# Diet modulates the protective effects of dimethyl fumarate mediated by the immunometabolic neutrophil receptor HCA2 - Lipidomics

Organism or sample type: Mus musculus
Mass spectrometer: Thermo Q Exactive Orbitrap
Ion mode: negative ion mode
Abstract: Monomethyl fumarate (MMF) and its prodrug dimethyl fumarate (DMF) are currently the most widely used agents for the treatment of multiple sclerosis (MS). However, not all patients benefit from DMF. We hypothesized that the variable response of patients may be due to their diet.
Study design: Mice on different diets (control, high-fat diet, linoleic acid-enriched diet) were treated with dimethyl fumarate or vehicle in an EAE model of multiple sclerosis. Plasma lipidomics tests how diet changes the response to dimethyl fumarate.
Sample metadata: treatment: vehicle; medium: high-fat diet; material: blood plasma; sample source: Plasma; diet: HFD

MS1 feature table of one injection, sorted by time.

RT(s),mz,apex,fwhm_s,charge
1256,656.8859,4.7e5,11,1
1256,602.9138,3.8e5,11,1
1256,534.9261,3.2e5,11,-
1256,452.9229,3.0e5,14,1
1256,724.8735,2.6e5,11,1
1256,670.9016,2.3e5,11,1
1256,578.8694,1.8e5,11,-
1256,510.8815,1.7e5,11,-
1256,792.8609,1.6e5,11,1
1256,738.8892,1.5e5,11,-
1256,646.8571,1.3e5,11,-
1256,378.1533,1.3e5,17,-
1256,316.9475,1.2e5,11,-
1256,384.9354,1.2e5,11,-
1256,339.2006,1.1e5,491,-
1256,1109.9214,9.6e4,24,1
1256,860.8490,9.2e4,11,-
1256,565.1258,9.2e4,17,-
1256,714.8446,9.1e4,11,-
1256,806.8766,8.3e4,11,-
1256,537.9009,7.7e4,11,-
1256,592.8851,7.5e4,11,-
1256,616.9294,7.2e4,11,-
1256,633.1137,7.1e4,14,1
1256,874.8648,7.1e4,11,1
1256,580.8666,6.3e4,11,-
1256,564.9367,6.1e4,11,-
1256,605.8890,6.1e4,11,-
1256,946.8370,6.0e4,11,1
1256,701.1013,5.9e4,11,-
1256,632.9245,5.9e4,11,-
1256,782.8325,5.8e4,11,-
1256,524.8973,5.3e4,11,-
1256,996.8232,5.1e4,11,-
1256,548.9418,5.1e4,11,-
1256,660.8725,5.0e4,11,-
1256,351.1344,4.5e4,25,1
1256,684.9167,4.5e4,11,-
1256,512.8784,4.4e4,11,-
1256,850.8195,4.4e4,11,-
1256,621.6194,4.4e4,69,1
1256,728.8601,4.4e4,11,-
1256,496.9492,4.3e4,11,-
1256,648.8545,4.3e4,11,-
1256,769.0887,4.2e4,11,-
1256,698.8735,4.0e4,11,-
1256,673.8767,4.0e4,11,-
1256,630.8862,3.9e4,14,-
1256,998.8653,3.8e4,11,-
1256,442.8940,3.7e4,11,-
1256,1010.8389,3.7e4,14,-
1256,796.8472,3.6e4,11,-
1256,752.9048,3.6e4,8,-
1256,837.0769,3.6e4,11,-
1259,1006.8814,1.2e5,11,1
1259,1083.9051,4.3e4,22,1
1261,918.8502,8.4e4,14,1
1261,944.8652,7.9e4,16,1
1261,1273.0529,5.2e4,8,1
1261,994.8817,5.2e4,19,1
1264,903.7666,7.3e4,11,1
1264,1458.0351,5.1e4,30,1
1264,589.5928,4.4e4,8,-
1267,1123.9360,4.7e5,24,1
1267,1191.9233,1.0e5,17,1
1267,929.7825,7.5e4,14,1
1267,1260.9133,3.8e4,17,-
1267,1165.9071,3.5e4,11,1
1270,932.8657,3.3e5,13,1
1270,958.8807,3.0e5,14,1
1270,1097.9201,1.6e5,24,1
1270,1418.1010,8.6e4,11,1
1275,717.5827,8.3e4,8,1
1280,946.8813,6.2e4,16,1
1283,649.6508,4.9e4,60,1
1283,663.6667,3.4e4,71,1
1286,1486.1635,2.4e5,14,1
1286,325.1847,2.0e5,375,1
1286,960.8972,1.9e5,14,1
1286,311.1691,1.2e5,324,-
1286,656.8859,9.9e4,11,1
1286,724.8736,6.8e4,8,-
1286,429.1506,6.1e4,11,-
1286,378.1534,5.9e4,8,-
1286,497.1386,5.5e4,11,1
1286,1111.9369,5.1e4,27,1
1286,670.9016,4.7e4,11,-
1286,510.8813,4.6e4,11,-
1286,578.8692,4.6e4,11,-
1286,1554.1506,4.6e4,11,1
1286,792.8612,4.1e4,8,-
1286,565.1259,4.0e4,11,-
1286,738.8893,3.4e4,11,-
1297,925.8033,3.7e4,14,1
1300,1126.9560,7.2e4,22,1
1300,677.6822,5.0e4,61,1
1300,705.7138,3.7e4,49,1
1302,1554.2279,1.7e5,14,1
1302,378.1538,8.6e4,11,-
1302,497.1390,8.3e4,14,1
1302,429.1510,6.6e4,14,1
1302,379.1567,4.0e4,14,-
1302,297.1532,3.6e4,258,-
1302,927.8180,3.4e4,17,-
1302,496.9498,3.4e4,14,-
1305,520.9109,7.0e5,14,1
1305,656.8867,5.8e5,8,1
1305,724.8743,4.6e5,8,1
1305,602.9145,3.7e5,11,1
1305,792.8619,2.8e5,8,1
1305,534.9266,2.7e5,14,1
1305,670.9025,2.7e5,8,1
1305,578.8701,2.7e5,8,-
1305,738.8901,2.4e5,8,-
1305,646.8580,2.2e5,8,-
1305,714.8456,1.8e5,8,-
1305,860.8500,1.7e5,11,1
1305,510.8821,1.7e5,11,-
1305,806.8775,1.6e5,11,-
1305,782.8330,1.3e5,11,-
1305,928.8349,1.2e5,11,-
1305,874.8658,1.1e5,11,-
1305,384.9357,1.1e5,11,-
1305,316.9478,9.7e4,11,-
1305,592.8857,9.6e4,8,-
1305,605.8894,9.3e4,8,-
1305,850.8206,8.9e4,8,-
1305,728.8611,8.9e4,8,-
1305,580.8671,8.5e4,8,-
1305,537.9014,8.4e4,8,-
1305,660.8737,8.2e4,8,-
1305,616.9300,8.1e4,11,-
1305,942.8539,8.1e4,11,-
1305,701.1019,7.8e4,8,-
1305,565.1264,7.8e4,14,1
1305,796.8482,7.3e4,14,-
1305,996.8253,7.2e4,11,-
1305,633.1143,6.8e4,8,-
1305,648.8553,6.7e4,8,-
1305,632.9254,6.4e4,8,-
1305,524.8977,6.3e4,8,-
1305,716.8435,6.2e4,8,-
1305,684.9180,5.7e4,8,-
1305,564.9374,5.7e4,8,-
1305,752.9054,5.6e4,14,-
1305,918.8085,5.5e4,11,-
1305,512.8792,5.3e4,8,-
1305,568.8412,5.3e4,8,-
1305,1010.8413,5.2e4,11,-
1305,864.8370,5.2e4,11,-
1305,1064.8119,5.1e4,11,-
1305,548.9423,4.9e4,14,-
1305,837.0771,4.8e4,8,-
1305,698.8743,4.6e4,11,-
1305,820.8932,4.5e4,8,-
1305,986.7960,4.4e4,11,-
1305,442.8946,4.2e4,8,-
1305,704.8175,4.1e4,8,-
1305,636.8299,4.1e4,8,-
1305,700.9132,4.1e4,17,-
1305,932.8252,4.0e4,11,-
1305,766.8614,3.8e4,11,-
1305,519.1498,3.6e4,14,-
1322,315.0420,7.4e4,67,-
1322,429.1516,6.6e4,220,1
1322,378.1541,6.4e4,33,-
1325,578.8707,3.0e5,215,1
1325,510.8828,2.1e5,147,1
1325,565.1272,9.3e4,219,1
1325,701.1028,8.1e4,333,1
1325,524.8987,7.4e4,103,-
1325,497.1396,7.3e4,224,1
1325,551.9180,4.3e4,94,-
1325,663.8499,4.2e4,69,-
1325,535.9302,4.1e4,435,-
1325,562.8998,3.9e4,56,-
1328,714.8467,3.0e5,144,1
1328,728.8620,1.4e5,210,-
1328,673.8777,1.1e5,267,1
1328,537.9018,1.1e5,271,-
1328,648.8561,1.0e5,198,-
1328,700.9140,7.9e4,164,1
1328,698.8752,7.9e4,96,-
1328,704.8186,5.9e4,29,-
1328,619.9058,5.4e4,147,-
1328,714.9294,5.3e4,207,-
1328,772.8062,5.2e4,29,-
1328,636.8304,5.1e4,36,-
1328,794.8643,4.7e4,264,-
1328,442.8953,4.6e4,73,-
1328,568.8418,4.5e4,36,-
1328,496.9508,4.4e4,88,-
1328,798.8481,4.4e4,88,-
1328,730.8599,4.1e4,156,-
1328,646.9419,3.9e4,201,-
1328,594.8833,3.7e4,34,-
1328,731.8360,3.6e4,27,-
1328,595.8616,3.5e4,69,-
1331,918.8098,1.6e5,165,-
1331,1122.7690,6.7e4,283,-
